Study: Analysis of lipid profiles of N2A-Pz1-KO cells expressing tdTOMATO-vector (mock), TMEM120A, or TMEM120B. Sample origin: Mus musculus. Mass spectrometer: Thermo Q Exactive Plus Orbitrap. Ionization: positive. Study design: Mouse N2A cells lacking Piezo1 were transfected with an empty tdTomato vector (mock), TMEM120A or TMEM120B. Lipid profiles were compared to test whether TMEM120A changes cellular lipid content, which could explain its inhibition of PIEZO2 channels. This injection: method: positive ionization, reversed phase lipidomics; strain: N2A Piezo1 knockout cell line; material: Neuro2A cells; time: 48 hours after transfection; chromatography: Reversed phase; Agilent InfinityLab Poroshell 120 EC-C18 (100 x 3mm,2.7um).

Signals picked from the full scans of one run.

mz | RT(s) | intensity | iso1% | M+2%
1639.472 | 985 | 2.6e5 | - | -
898.869 | 985 | 2.5e5 | - | -
1646.517 | 985 | 2.4e5 | 117 | 69
808.775 | 986 | 1.2e6 | 60 | 22
926.800 | 986 | 1.2e6 | - | -
880.832 | 986 | 9.0e5 | 75 | -
843.813 | 986 | 4.1e5 | 65 | -
912.884 | 986 | 2.8e5 | - | -
536.957 | 986 | 2.7e5 | - | -
871.844 | 986 | 2.3e5 | 67 | -
386.349 | 986 | 1.9e5 | - | -
906.847 | 987 | 1.5e6 | 65 | 26
598.613 | 987 | 8.9e5 | 50 | -
952.816 | 987 | 7.8e5 | 61 | -
751.693 | 987 | 7.6e5 | - | -
802.697 | 987 | 5.1e5 | - | -
507.424 | 987 | 1.7e5 | - | -
892.832 | 988 | 1.4e6 | 59 | -
922.785 | 988 | 8.4e5 | - | -
793.740 | 988 | 4.6e5 | 69 | -
744.649 | 988 | 3.4e5 | - | -
861.772 | 988 | 3.4e5 | - | -
1641.560 | 988 | 3.1e5 | 113 | 62
1640.476 | 988 | 2.3e5 | 78 | -
557.456 | 988 | 2.1e5 | - | -
827.709 | 988 | 1.7e6 | 60 | -
722.656 | 988 | 6.5e5 | - | -
834.789 | 988 | 5.9e5 | 60 | -
385.346 | 988 | 5.9e5 | - | -
1634.517 | 988 | 2.4e5 | 116 | -
886.783 | 988 | 2.0e5 | - | -
1535.425 | 988 | 2.0e5 | 107 | 55
887.787 | 988 | 1.9e5 | - | -
728.617 | 989 | 7.5e5 | 52 | -
752.696 | 989 | 3.8e5 | - | -
886.863 | 989 | 2.7e5 | - | -
902.885 | 989 | 1.8e5 | - | -
800.712 | 989 | 1.8e5 | - | -
898.785 | 991 | 1.5e6 | 66 | -
948.800 | 991 | 4.4e5 | 67 | -
918.847 | 992 | 9.8e5 | 64 | -
721.573 | 992 | 3.3e5 | 52 | -
978.832 | 992 | 3.0e5 | 43 | -
853.724 | 993 | 1.6e6 | 61 | -
932.863 | 993 | 1.0e6 | 62 | -
722.643 | 993 | 5.0e5 | - | -
745.653 | 993 | 2.1e5 | - | -
783.763 | 993 | 1.9e5 | - | -
810.754 | 994 | 1.7e6 | 61 | 16
912.858 | 994 | 1.3e6 | 57 | 18
824.805 | 994 | 6.5e5 | 46 | 20
838.821 | 994 | 5.0e5 | - | -
854.758 | 994 | 4.6e5 | 58 | -
606.618 | 994 | 3.4e5 | 48 | -
889.746 | 994 | 2.8e5 | - | -
580.602 | 994 | 2.0e5 | - | -
911.809 | 994 | 5.8e5 | - | -
958.879 | 994 | 2.9e5 | 84 | -
917.813 | 994 | 2.4e5 | 51 | -
481.461 | 994 | 2.0e5 | - | -
924.801 | 995 | 1.1e6 | 66 | -
509.492 | 995 | 8.4e5 | 39 | -
759.683 | 995 | 6.1e5 | 51 | 14
737.701 | 995 | 4.0e5 | 50 | -
630.618 | 995 | 3.0e5 | 53 | -
263.081 | 995 | 2.7e5 | - | -
952.853 | 996 | 1.2e6 | 72 | 26
879.740 | 996 | 7.7e5 | 62 | -
944.863 | 996 | 3.4e5 | 70 | -
839.825 | 996 | 3.0e5 | - | -
958.810 | 996 | 2.0e5 | - | -
938.873 | 997 | 8.8e5 | 71 | 27
910.806 | 997 | 8.5e5 | - | -
850.819 | 997 | 4.7e5 | - | -
964.852 | 997 | 2.6e5 | 67 | -
785.698 | 998 | 6.7e5 | 61 | 20
864.837 | 998 | 4.7e5 | 54 | 18
535.508 | 998 | 3.4e5 | 36 | -
880.774 | 998 | 2.7e5 | 75 | -
841.725 | 998 | 2.4e5 | 68 | -
375.156 | 998 | 1.8e5 | - | -
763.716 | 999 | 2.8e5 | 50 | -
617.583 | 999 | 1.5e6 | 44 | 13
269.283 | 999 | 3.0e5 | - | -
851.823 | 999 | 2.8e5 | - | -
830.760 | 999 | 2.6e5 | 54 | -
943.829 | 999 | 2.0e5 | 55 | -
595.602 | 1000 | 1.2e6 | 38 | 10
640.660 | 1000 | 7.8e5 | 44 | -
905.756 | 1000 | 3.0e5 | 53 | -
964.889 | 1000 | 2.4e5 | 69 | -
867.740 | 1000 | 2.3e5 | - | -
811.715 | 1001 | 3.0e5 | 56 | -
856.774 | 1002 | 4.6e5 | 67 | -
638.644 | 1002 | 3.2e5 | 41 | -
693.557 | 1003 | 2.5e5 | 55 | -
888.800 | 1004 | 8.7e5 | 62 | -
768.743 | 1004 | 3.6e5 | 45 | -
981.851 | 1004 | 1.9e5 | - | -
829.725 | 1005 | 1.7e6 | 55 | 16
950.816 | 1005 | 6.2e5 | 80 | -
908.863 | 1005 | 1.2e6 | 56 | 21
894.847 | 1005 | 1.2e6 | 66 | 23
954.831 | 1005 | 5.6e5 | 65 | 23
794.759 | 1005 | 4.6e5 | 59 | -
551.503 | 1005 | 2.2e5 | 45 | -
833.778 | 1006 | 4.1e5 | - | -
914.815 | 1006 | 2.4e5 | 72 | -
1688.491 | 1006 | 2.0e5 | - | -
879.815 | 1007 | 1.5e6 | - | -
980.847 | 1007 | 2.8e5 | - | -
1683.535 | 1007 | 2.0e5 | 122 | 80
1657.520 | 1007 | 1.7e5 | 99 | 53
934.879 | 1008 | 1.8e6 | 67 | 26
876.835 | 1008 | 2.3e5 | 63 | -
832.775 | 1009 | 6.6e5 | - | -
1689.494 | 1009 | 2.4e5 | 61 | -
940.718 | 1009 | 1.8e5 | 52 | -
638.586 | 1010 | 3.3e5 | - | -
1714.507 | 1010 | 2.2e5 | 103 | 79
626.644 | 1010 | 1.9e5 | - | -
1740.521 | 1010 | 1.9e5 | - | -
926.816 | 1010 | 1.3e6 | 70 | -
1709.551 | 1010 | 2.1e5 | 113 | 65
960.894 | 1011 | 1.5e6 | 65 | 22
946.878 | 1012 | 1.5e6 | 62 | -
621.973 | 1012 | 3.4e5 | - | -
882.789 | 1013 | 1.2e6 | 69 | -
907.771 | 1013 | 1.0e6 | 67 | -
972.894 | 1013 | 4.6e5 | 90 | -
669.557 | 1013 | 2.9e5 | 57 | -
820.774 | 1013 | 2.8e5 | - | -
913.825 | 1014 | 9.9e5 | 31 | -
839.788 | 1014 | 7.3e5 | 32 | -
952.832 | 1014 | 5.7e5 | 63 | -
986.910 | 1014 | 4.4e5 | - | -
917.777 | 1014 | 2.2e5 | 81 | -
812.796 | 1014 | 1.9e5 | - | -
846.790 | 1014 | 1.8e5 | - | -
938.837 | 1015 | 5.9e5 | - | -
940.889 | 1015 | 4.9e5 | 62 | 26
719.573 | 1015 | 4.5e5 | 59 | -
742.649 | 1015 | 2.4e5 | 55 | -
1647.485 | 1015 | 1.8e5 | 60 | -
980.884 | 1015 | 4.3e5 | 54 | -
509.492 | 1016 | 1.8e6 | 35 | 9
787.714 | 1016 | 1.8e6 | 58 | 16
912.821 | 1016 | 1.7e6 | - | -
765.732 | 1016 | 1.3e6 | 55 | 15
838.785 | 1016 | 1.2e6 | - | -
987.913 | 1016 | 3.5e5 | 38 | -
1574.503 | 1016 | 2.0e5 | - | -
1672.495 | 1016 | 1.7e5 | 94 | 79
866.852 | 1017 | 1.6e6 | 59 | 18
852.836 | 1017 | 1.5e6 | 63 | 21
908.805 | 1017 | 1.4e6 | 73 | -
791.748 | 1017 | 9.6e5 | - | -
939.840 | 1017 | 4.0e5 | - | -
523.472 | 1017 | 3.4e5 | 32 | -
966.904 | 1017 | 3.4e5 | 62 | -
913.761 | 1017 | 1.7e5 | - | -
537.524 | 1018 | 1.7e6 | 35 | 9
879.855 | 1018 | 1.1e6 | - | -
894.874 | 1018 | 3.9e5 | - | -
837.809 | 1019 | 1.0e6 | 29 | 14
563.539 | 1020 | 1.1e6 | 37 | -
792.751 | 1020 | 6.1e5 | - | -
869.755 | 1020 | 1.7e5 | - | -
878.851 | 1021 | 1.9e6 | - | -
858.790 | 1021 | 8.4e5 | 60 | -
535.508 | 1021 | 8.3e5 | 36 | -
880.859 | 1021 | 3.9e5 | 30 | -
549.487 | 1021 | 2.6e5 | - | -
890.816 | 1021 | 1.7e6 | 71 | -
718.649 | 1021 | 1.1e6 | 64 | 16
619.542 | 1021 | 6.4e5 | 44 | -
934.821 | 1021 | 2.6e5 | 76 | -
369.362 | 1021 | 2.3e5 | - | -
895.771 | 1021 | 1.8e5 | 52 | -
884.805 | 1022 | 1.6e6 | 71 | -
918.883 | 1022 | 8.2e5 | 62 | 19
904.867 | 1022 | 8.0e5 | 73 | -
863.825 | 1022 | 5.2e5 | - | -
369.339 | 1022 | 3.5e5 | - | -
817.763 | 1022 | 3.4e5 | 60 | -
614.586 | 1022 | 3.0e5 | 44 | -
673.591 | 1022 | 2.4e5 | - | -
589.554 | 1022 | 2.3e5 | 37 | -
1318.141 | 1022 | 2.2e5 | 71 | -
1237.155 | 1022 | 1.8e5 | 92 | -
928.831 | 1023 | 1.8e6 | 71 | -
839.745 | 1023 | 1.3e6 | 61 | 18
716.634 | 1023 | 8.1e5 | 52 | -
668.634 | 1023 | 5.6e5 | 57 | -
889.761 | 1023 | 2.5e5 | 68 | -
933.787 | 1023 | 2.3e5 | - | -
1008.878 | 1023 | 1.8e5 | - | -
257.226 | 1023 | 1.8e5 | - | -
916.832 | 1025 | 7.4e5 | - | -
640.659 | 1026 | 5.6e5 | 38 | -
